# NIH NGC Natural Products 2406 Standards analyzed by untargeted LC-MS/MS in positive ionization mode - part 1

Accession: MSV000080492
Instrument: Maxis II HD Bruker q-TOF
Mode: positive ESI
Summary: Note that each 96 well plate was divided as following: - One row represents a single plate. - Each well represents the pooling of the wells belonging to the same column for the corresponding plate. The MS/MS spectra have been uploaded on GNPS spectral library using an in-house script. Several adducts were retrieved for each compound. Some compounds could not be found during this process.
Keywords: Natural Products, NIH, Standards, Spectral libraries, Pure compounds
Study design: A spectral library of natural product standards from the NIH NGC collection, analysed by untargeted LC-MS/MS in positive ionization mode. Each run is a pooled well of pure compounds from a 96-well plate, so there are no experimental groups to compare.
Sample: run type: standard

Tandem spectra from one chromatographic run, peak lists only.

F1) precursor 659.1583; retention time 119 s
major (50-100%): [287.055]
moderate (10-50%): [449.109, 288.056]
minor (0-10%): [450.110]

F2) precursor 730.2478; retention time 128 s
major (50-100%): [177.054, 195.065]
moderate (10-50%): [153.052]
minor (0-10%): [196.067, 178.055, 151.076, 133.065, 353.105, 121.063, 149.058, 273.109]

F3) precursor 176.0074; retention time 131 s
major (50-100%): [95.009]
moderate (10-50%): [86.003, 104.013, 86.990, 116.004, 76.996]
minor (0-10%): [125.008, 146.007, 96.001, 77.991, 106.985, 71.961, 103.979, 97.993]

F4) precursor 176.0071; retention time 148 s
major (50-100%): [95.009, 86.003, 116.006]
moderate (10-50%): [104.015, 96.007, 146.006, 86.993, 125.008, 76.998]
minor (0-10%): [137.002, 102.952, 107.002, 97.997, 85.960]

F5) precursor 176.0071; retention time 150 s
major (50-100%): [95.009]
moderate (10-50%): [86.003, 104.014, 116.006, 77.000, 146.005, 125.008]
minor (0-10%): [117.006, 96.005, 107.000, 77.992, 108.010, 106.021, 103.992]

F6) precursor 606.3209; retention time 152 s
major (50-100%): [277.144, 245.117]
moderate (10-50%): [217.122, 263.127, 278.145, 189.127, 175.073, 312.182, 189.089, 227.107, 147.080]
minor (0-10%): [218.127, 264.129, 203.104]

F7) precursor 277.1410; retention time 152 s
major (50-100%): [147.079, 189.128]
moderate (10-50%): [145.102, 217.121, 156.100, 119.085, 155.066, 203.108, 176.083, 159.071, 143.088, 245.119, 181.108, 160.077]

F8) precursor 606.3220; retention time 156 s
major (50-100%): [277.143, 263.126, 245.116, 217.121]
moderate (10-50%): [189.127, 189.090, 312.179, 264.129, 278.147, 199.111, 161.095, 246.119, 175.074]
minor (0-10%): [218.124]

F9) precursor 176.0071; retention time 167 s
major (50-100%): [95.009, 86.003]
moderate (10-50%): [116.005, 104.014, 146.008, 125.010, 106.999]
minor (0-10%): [77.000, 94.901, 86.995, 96.975, 78.996, 95.997, 77.987]

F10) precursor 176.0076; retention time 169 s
major (50-100%): [95.008]
moderate (10-50%): [104.013, 86.001, 116.006, 76.999, 107.000, 146.006, 125.009, 96.000]
minor (0-10%): [86.991, 86.080, 113.019, 137.011, 138.997]

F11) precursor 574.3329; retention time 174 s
major (50-100%): [247.132]
moderate (10-50%): [248.136, 135.082, 163.076]
minor (0-10%): [219.144, 296.186, 159.079, 229.122, 191.106, 173.131, 175.115, 201.131, 173.095, 99.080]

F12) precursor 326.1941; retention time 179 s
major (50-100%): [189.127, 147.079, 245.116, 277.141, 217.122, 199.113]
moderate (10-50%): [189.093, 171.116, 133.098, 175.074, 159.081, 119.085, 172.121, 131.084]

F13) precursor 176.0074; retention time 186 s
major (50-100%): [95.008, 116.007]
moderate (10-50%): [86.003, 146.005, 86.996, 104.012, 97.995, 95.999, 107.001, 125.011, 118.949, 116.997, 76.999]
minor (0-10%): [107.990]

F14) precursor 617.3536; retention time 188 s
major (50-100%): [617.358]
moderate (10-50%): [250.124, 384.185, 514.250, 262.119]
minor (0-10%): [582.319, 236.106, 304.131, 452.261, 601.338, 145.100, 426.212, 224.107, 365.177]

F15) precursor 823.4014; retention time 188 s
major (50-100%): [439.320, 485.325, 421.309, 467.314]
moderate (10-50%): [109.100, 449.305, 133.099, 145.100, 147.116, 95.084, 403.299, 173.131, 159.116, 440.323]

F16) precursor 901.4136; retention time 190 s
major (50-100%): [421.309, 485.325, 467.316, 439.317]
moderate (10-50%): [173.131, 171.116, 147.118, 161.133, 449.311, 141.015, 486.323, 422.311, 205.123, 279.214]

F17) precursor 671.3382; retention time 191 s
major (50-100%): [337.215]
moderate (10-50%): [291.209, 338.217, 397.235, 133.101]
minor (0-10%): [185.132, 235.145, 374.248, 293.225, 267.139, 292.213, 295.170, 79.021, 355.225]

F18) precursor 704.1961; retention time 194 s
major (50-100%): [533.147, 341.050]
moderate (10-50%): [533.648, 356.072, 371.096, 349.065, 534.152, 347.073, 350.053]
minor (0-10%): [365.085, 364.092, 327.049, 518.120, 342.052]

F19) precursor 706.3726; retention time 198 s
major (50-100%): [391.227]
moderate (10-50%): [392.230, 451.249]
minor (0-10%): [373.216, 252.184, 365.097, 237.163, 452.252, 374.220, 265.196, 290.207, 207.113, 183.115, 209.131]

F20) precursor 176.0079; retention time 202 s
major (50-100%): [86.002, 95.008]
moderate (10-50%): [104.014, 116.005, 107.002, 146.008, 74.983, 125.012, 117.995]
minor (0-10%): [119.919, 101.008, 77.000, 108.992, 77.985]

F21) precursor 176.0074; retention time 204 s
major (50-100%): [95.008]
moderate (10-50%): [116.005, 86.003, 104.014, 86.994, 77.000, 125.008]
minor (0-10%): [86.981, 96.001, 92.021, 134.982, 97.005, 107.991, 146.004]

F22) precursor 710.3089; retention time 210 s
major (50-100%): [251.141, 269.153, 105.034]
moderate (10-50%): [283.171, 311.166, 199.112, 187.110, 217.124, 465.228, 241.158, 183.113, 301.176, 361.202, 329.174]

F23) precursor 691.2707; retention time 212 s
major (50-100%): [197.095, 311.166]
moderate (10-50%): [329.175, 79.021, 283.170, 389.198, 293.151, 312.169, 215.104, 187.114, 181.105, 205.123, 278.124, 225.164]

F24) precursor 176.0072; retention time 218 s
major (50-100%): [95.009]
moderate (10-50%): [86.005, 96.003, 116.007, 86.992, 97.996, 104.014]
minor (0-10%): [125.010, 107.002, 85.989, 77.986, 78.978, 117.004, 77.000]

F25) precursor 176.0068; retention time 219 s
major (50-100%): [95.009, 86.002]
moderate (10-50%): [95.999, 76.997, 116.004, 104.016, 146.006, 137.001]
minor (0-10%): [125.010, 79.019, 75.981, 86.994]

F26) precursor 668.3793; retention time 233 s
major (50-100%): [155.143, 127.038, 369.228]
moderate (10-50%): [471.297, 299.147, 383.245, 85.027, 109.029, 85.064, 156.145, 71.085, 145.052, 472.296, 180.087]

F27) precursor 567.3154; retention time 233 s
major (50-100%): [79.020, 155.143]
moderate (10-50%): [369.226, 137.130, 383.245, 109.027, 471.298, 127.034, 95.086, 212.096, 110.040]
minor (0-10%): [72.087, 325.074, 81.069]

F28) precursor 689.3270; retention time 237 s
major (50-100%): [391.229]
moderate (10-50%): [331.204, 451.247, 409.242, 392.235, 83.049, 79.021, 363.227, 241.123, 373.222, 199.109, 303.176, 155.071, 171.081]

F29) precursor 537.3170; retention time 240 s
major (50-100%): [359.238, 268.104, 197.131, 267.099]
moderate (10-50%): [265.197, 360.235, 269.120, 221.135, 237.163, 222.143, 267.076, 252.183, 263.184, 289.167]

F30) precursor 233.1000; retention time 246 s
major (50-100%): [97.028]
moderate (10-50%): [139.076, 167.067, 98.033]
minor (0-10%): [71.014, 140.080, 72.054, 139.055, 143.069, 128.040, 145.048]

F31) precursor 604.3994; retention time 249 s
major (50-100%): [604.406, 103.038, 247.206, 587.376]
moderate (10-50%): [291.226, 135.078, 147.080, 461.231, 191.091, 235.117, 253.137, 165.091, 131.058, 335.259]

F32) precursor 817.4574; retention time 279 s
major (50-100%): [267.101, 391.227]
moderate (10-50%): [268.105, 392.230, 285.112]
minor (0-10%): [91.054, 237.091, 409.238, 189.054]

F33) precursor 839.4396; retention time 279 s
major (50-100%): [431.219, 307.094, 413.209]
moderate (10-50%): [432.223, 414.211]
minor (0-10%): [308.093, 433.225, 415.210]

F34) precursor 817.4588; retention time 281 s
major (50-100%): [267.102, 391.224]
moderate (10-50%): [392.232, 285.111]
minor (0-10%): [268.103, 393.231, 237.088, 257.083, 378.128, 192.077, 91.054, 208.102, 507.152, 282.077]

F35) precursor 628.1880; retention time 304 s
major (50-100%): [225.041, 299.062, 355.070, 371.098, 285.010]
moderate (10-50%): [223.063, 281.053, 73.044, 267.000, 372.103, 167.057, 300.060, 297.079, 283.032]

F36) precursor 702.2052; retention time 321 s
major (50-100%): [355.070, 299.063, 225.044, 285.008, 223.063]
moderate (10-50%): [371.101, 359.031, 429.089, 73.046, 281.051, 297.083, 91.058, 445.118, 226.043]

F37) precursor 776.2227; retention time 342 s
major (50-100%): [355.072, 299.063, 285.013, 371.102]
moderate (10-50%): [225.046, 223.066, 359.030, 356.072, 73.047, 300.064, 429.089, 281.051, 91.058, 149.044]

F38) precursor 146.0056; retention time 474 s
major (50-100%): [134.921]
moderate (10-50%): [116.910, 90.950, 71.928, 86.994, 95.010, 88.970, 132.923, 72.938, 127.940, 121.918, 86.004, 103.000, 105.144]

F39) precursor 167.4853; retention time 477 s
major (50-100%): [100.000, 101.998]
moderate (10-50%): [151.996, 108.015, 109.002, 86.012, 84.959, 153.957]
minor (0-10%): [138.015, 139.993, 155.955, 118.904, 92.990, 120.986]

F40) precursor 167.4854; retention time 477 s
major (50-100%): [101.997, 99.999]
moderate (10-50%): [110.006, 108.015, 100.989, 92.992, 109.003, 138.989, 151.996, 104.966, 92.950, 99.012, 120.981, 87.021]

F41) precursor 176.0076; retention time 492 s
major (50-100%): [95.010, 104.014, 86.003]
moderate (10-50%): [86.994, 146.010, 116.003, 76.999, 95.998, 107.003, 77.991, 137.000]
minor (0-10%): [87.989, 100.982, 118.989]

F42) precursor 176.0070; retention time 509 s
major (50-100%): [95.010, 86.003]
moderate (10-50%): [116.007, 106.999, 104.014]
minor (0-10%): [137.155, 95.997, 146.009, 81.996, 69.988, 109.987, 86.992, 86.973, 117.997]
